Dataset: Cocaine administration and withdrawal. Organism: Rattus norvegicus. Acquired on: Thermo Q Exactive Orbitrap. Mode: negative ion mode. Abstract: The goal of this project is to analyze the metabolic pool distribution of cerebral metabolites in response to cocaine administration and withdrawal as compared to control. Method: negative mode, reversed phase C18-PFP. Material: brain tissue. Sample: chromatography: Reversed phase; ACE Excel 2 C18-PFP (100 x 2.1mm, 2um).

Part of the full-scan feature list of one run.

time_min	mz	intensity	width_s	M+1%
2.84	515.3	7.7e3	3	-
2.85	397.2	1.1e4	3	-
2.86	206.1	1.7e4	2	-
2.86	829.3	5.8e3	4	-
2.86	699.1	2.5e4	2	38
2.87	350.1	3.1e4	2	-
2.87	549.0	2.1e4	2	19
2.87	340.3	1.8e4	2	-
2.87	388.1	1.4e4	2	-
2.87	550.8	1.3e4	2	23
2.87	267.2	1.2e4	2	-
2.87	238.1	9.5e3	2	-
2.87	352.1	9.4e3	2	32
2.87	444.2	8.4e3	4	-
2.87	456.2	8.4e3	4	-
2.87	465.2	8.1e3	2	-
2.87	584.2	7.7e3	5	-
2.87	500.2	7.1e3	3	46
2.87	441.2	7.0e3	2	-
2.87	282.1	6.7e3	4	-
2.87	437.1	6.7e3	4	-
2.87	497.1	6.2e3	2	-
2.87	366.1	5.9e3	5	-
2.88	640.0	2.0e4	3	-
2.88	840.2	1.7e4	3	-
2.88	494.8	1.7e4	2	17
2.88	474.3	1.2e4	3	-
2.88	786.2	1.1e4	4	-
2.88	548.2	1.0e4	1	-
2.88	862.7	8.8e3	2	-
2.88	586.0	8.7e3	5	-
2.88	296.1	8.4e3	3	-
2.88	386.3	8.2e3	2	-
2.88	354.2	7.9e3	5	-
2.88	545.1	7.5e3	2	-
2.88	856.9	7.5e3	2	81
2.88	637.3	6.0e3	4	-
2.88	330.2	2.7e4	2	24
2.88	642.1	2.6e4	3	-
2.88	183.2	2.3e4	2	-
2.88	423.1	1.7e4	3	-
2.88	839.0	1.6e4	2	-
2.88	519.8	1.5e4	2	-
2.88	318.2	1.4e4	2	-
2.88	859.3	1.4e4	3	77
2.88	332.1	1.1e4	3	34
2.88	660.0	9.4e3	3	57
2.88	643.9	8.7e3	2	-
2.88	972.7	7.8e3	4	-
2.88	694.0	7.4e3	4	-
2.88	795.1	7.3e3	2	-
2.88	693.0	7.1e3	2	-
2.88	341.3	7.0e3	4	-
2.88	546.1	6.3e3	4	-
2.88	948.1	6.0e3	2	-
2.88	807.8	5.9e3	3	-
2.88	776.2	5.8e3	2	-
2.88	663.1	5.8e3	4	-
2.88	395.2	5.6e3	4	-
2.89	622.2	3.5e4	2	22
2.89	422.1	3.1e4	2	-
2.89	843.1	2.0e4	2	75
2.89	845.1	1.6e4	2	-
2.89	641.1	1.5e4	2	-
2.89	639.2	1.4e4	2	-
2.89	848.1	1.3e4	2	-
2.89	638.2	1.3e4	2	-
2.89	861.2	1.1e4	2	-
2.89	878.1	9.7e3	4	-
2.89	243.8	9.5e3	2	-
2.89	656.0	8.6e3	2	65
2.89	644.3	8.2e3	3	-
2.89	240.1	8.1e3	3	-
2.89	429.4	8.0e3	2	-
2.89	439.1	7.6e3	3	-
2.89	885.7	7.3e3	4	85
2.89	907.0	6.8e3	3	-
2.89	749.1	6.2e3	4	-
2.89	435.1	5.8e3	4	-
2.89	951.1	5.8e3	5	-
2.90	517.6	3.0e4	2	-
2.90	509.3	2.5e4	2	38
2.90	328.3	2.3e4	2	-
2.90	894.5	1.9e4	2	-
2.90	479.2	1.0e4	3	36
2.90	561.2	8.7e3	3	55
2.90	428.3	7.9e3	3	-
2.90	635.1	7.8e3	3	-
2.90	906.0	6.8e3	3	-
2.90	970.8	6.6e3	3	-
2.90	939.2	6.5e3	4	-
2.90	813.0	6.1e3	3	-
2.90	560.3	5.6e3	4	-
2.90	581.0	1.7e4	2	39
2.90	438.2	1.5e4	2	-
2.90	735.1	1.2e4	4	-
2.90	258.2	1.1e4	2	25
2.90	540.2	1.0e4	2	44
2.90	557.5	9.5e3	2	-
2.90	982.6	8.9e3	3	-
2.90	868.0	8.3e3	2	-
2.90	585.3	7.9e3	4	-
2.90	908.2	7.5e3	4	54
2.90	643.2	7.3e3	3	-
2.90	573.2	7.1e3	3	-
2.90	662.6	6.5e3	2	-
2.90	805.0	6.3e3	2	-
2.90	798.3	6.1e3	3	-
2.90	964.2	6.1e3	3	-
2.90	449.2	5.8e3	4	-
2.90	832.1	5.7e3	2	63
2.91	738.1	3.6e4	2	41
2.91	583.1	1.7e4	2	-
2.91	446.0	1.6e4	3	36
2.91	958.9	1.4e4	2	-
2.91	782.1	9.3e3	3	-
2.91	757.4	7.4e3	3	-
2.91	945.5	6.3e3	2	-
2.91	966.2	5.9e3	5	77
2.91	756.2	5.7e3	4	-
2.92	371.1	3.0e4	3	33
2.92	923.0	1.8e4	3	31
2.92	922.3	1.1e4	3	-
2.92	920.2	8.0e3	7	74
2.92	452.2	6.5e3	2	-
2.92	698.0	6.3e3	3	-
2.92	269.4	5.7e3	5	-
2.93	270.1	2.1e4	4	-
2.93	731.8	1.5e4	4	-
2.93	988.8	9.5e3	3	-
2.93	272.1	7.8e3	6	-
2.93	338.2	1.7e4	2	32
2.93	628.2	1.3e4	4	33
2.93	731.4	7.3e3	4	-
2.93	630.1	6.9e3	4	-
2.93	792.5	5.7e3	9	-
2.94	720.3	3.4e4	3	-
2.94	990.8	1.2e4	3	-
2.94	458.0	1.1e4	5	-
2.94	620.2	1.0e4	2	-
2.94	992.5	9.9e3	4	60
2.94	884.4	8.1e3	3	-
2.94	774.6	8.1e3	2	-
2.94	886.4	6.1e3	2	-
2.95	747.2	1.7e4	4	48
2.95	384.0	9.0e3	3	-
2.95	460.1	6.9e3	6	-
2.95	764.1	5.9e3	2	-
2.96	381.9	2.0e4	3	26
2.96	791.5	7.0e3	3	-
2.96	974.0	7.0e3	3	34
2.96	302.2	6.8e3	3	-
2.96	888.5	6.5e3	4	-
2.96	890.0	6.4e3	4	-
2.96	786.0	6.3e3	3	-
2.96	559.4	1.0e4	4	54
2.96	765.0	9.2e3	3	-
2.96	601.9	8.5e3	2	-
2.96	603.9	8.3e3	3	-
2.96	767.1	7.5e3	3	45
2.96	958.0	6.3e3	4	-
2.97	882.5	6.9e3	2	55
2.98	779.5	7.6e3	3	-
2.98	781.3	5.9e3	3	-
2.99	737.9	2.5e4	2	45
2.99	735.3	1.2e4	4	-
2.99	777.2	9.6e3	2	-
2.99	642.4	9.6e3	3	32
2.99	759.2	9.5e3	3	-
2.99	795.0	8.7e3	4	-
2.99	760.3	7.6e3	4	62
2.99	504.2	7.6e3	2	-
2.99	855.0	6.6e3	3	-
3.00	773.1	3.2e4	2	49
3.00	241.1	1.7e4	4	-
3.00	775.2	1.5e4	2	41
3.00	287.1	1.4e4	2	-
3.00	397.2	1.2e4	3	-
3.00	271.1	9.4e3	2	-
3.00	790.1	7.7e3	6	42
3.00	574.1	7.3e3	2	-
3.00	849.0	7.0e3	5	-
3.00	242.2	6.3e3	2	-
3.00	411.1	6.3e3	3	-
3.00	903.8	2.6e4	2	58
3.00	377.2	2.3e4	2	22
3.00	704.9	1.8e4	2	32
3.00	338.3	1.2e4	3	-
3.00	893.8	8.4e3	2	-
3.00	903.0	8.0e3	1	-
3.00	789.9	7.0e3	3	46
3.00	602.9	6.5e3	3	57
3.01	770.4	1.9e4	3	41
3.01	847.0	1.3e4	2	-
3.01	849.8	1.1e4	2	41
3.01	227.2	8.0e3	2	-
3.01	915.3	6.9e3	4	-
3.01	398.2	5.7e3	6	-
3.01	711.2	5.6e3	4	42
3.01	769.7	5.6e3	7	-
